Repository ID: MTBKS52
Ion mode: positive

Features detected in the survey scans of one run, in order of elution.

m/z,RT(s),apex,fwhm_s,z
527.540,1009,1.1e1,4,-
332.325,1009,1.0e1,6,-
215.128,1009,3.0e1,19,-
637.635,1009,2.8e1,11,-
498.505,1009,2.5e1,5,-
720.717,1009,2.2e1,8,-
170.097,1009,1.5e1,16,-
548.514,1010,3.9e1,24,-
635.614,1010,3.9e1,7,-
534.501,1010,2.7e1,4,-
703.685,1010,2.1e1,5,-
599.529,1010,2.1e1,8,-
514.524,1010,1.4e1,7,-
102.091,1010,1.0e1,4,-
596.604,1010,5.2e1,27,-
273.170,1010,4.5e1,6,-
602.563,1010,4.4e1,4,-
567.567,1010,3.4e1,10,-
702.673,1010,3.2e1,4,-
588.554,1010,3.2e1,13,-
633.613,1010,2.8e1,8,-
547.493,1010,2.6e1,7,-
663.658,1010,2.5e1,4,-
627.541,1010,2.1e1,4,-
714.693,1010,2.1e1,11,-
661.500,1010,1.2e1,4,-
136.025,1010,1.1e1,4,-
658.630,1011,3.8e1,6,-
589.539,1011,3.1e1,7,-
716.705,1011,2.4e1,9,-
257.137,1011,1.6e1,6,-
719.723,1011,1.4e1,4,-
674.649,1011,3.8e1,5,-
605.570,1011,3.6e1,6,-
619.592,1011,3.4e1,7,-
575.535,1011,2.7e1,4,-
362.924,1011,2.4e1,4,-
383.281,1011,1.7e1,5,-
733.735,1011,1.1e1,2,-
676.667,1012,4.2e1,8,-
690.661,1012,3.8e1,4,-
603.562,1012,3.1e1,4,-
494.460,1012,2.1e1,4,-
689.679,1012,2.0e1,4,-
693.712,1012,1.7e1,3,-
644.611,1012,4.9e1,16,-
550.535,1012,4.7e1,5,-
562.526,1012,4.6e1,8,-
664.672,1012,3.9e1,5,-
399.305,1012,3.7e1,3,-
656.602,1012,3.1e1,9,-
546.499,1012,2.6e1,15,-
537.513,1012,2.2e1,5,-
498.495,1012,2.1e1,3,-
639.532,1012,1.9e1,5,-
528.550,1012,1.7e1,6,-
630.591,1013,4.8e1,6,-
508.480,1013,3.0e1,12,-
185.110,1013,1.6e1,5,-
822.547,1013,1.0e1,6,-
157.082,1013,9.1e0,6,-
607.596,1013,3.5e1,12,-
510.502,1013,3.2e1,4,-
600.553,1013,3.1e1,5,-
532.484,1013,2.2e1,8,-
355.286,1013,2.2e1,6,-
605.917,1013,1.4e1,3,-
259.151,1014,1.8e1,4,-
540.165,1014,1.8e1,5,-
803.559,1014,1.0e1,4,-
590.556,1014,5.0e1,6,-
588.540,1014,4.4e1,7,-
593.575,1014,4.1e1,11,-
524.512,1014,3.7e1,14,-
548.511,1014,3.6e1,4,-
633.601,1014,3.5e1,6,-
556.564,1014,2.1e1,7,-
427.288,1015,4.5e1,6,-
550.187,1015,3.2e1,3,-
525.511,1015,2.2e1,8,-
555.569,1015,2.1e1,6,-
186.149,1015,2.0e1,4,-
691.694,1015,1.8e1,4,-
523.499,1015,1.7e1,5,-
557.098,1015,1.6e1,3,-
124.093,1015,9.1e0,5,-
579.556,1015,3.7e1,18,-
574.526,1015,3.7e1,4,-
229.145,1015,3.1e1,3,-
672.643,1015,3.0e1,4,-
537.907,1015,1.5e1,8,-
482.463,1015,1.4e1,7,-
605.572,1016,4.2e1,10,-
567.562,1016,3.4e1,9,-
617.566,1016,2.8e1,5,-
700.679,1016,2.4e1,3,-
698.651,1016,1.8e1,5,-
519.134,1016,1.6e1,5,-
462.837,1016,1.2e1,4,-
421.328,1016,1.0e1,4,-
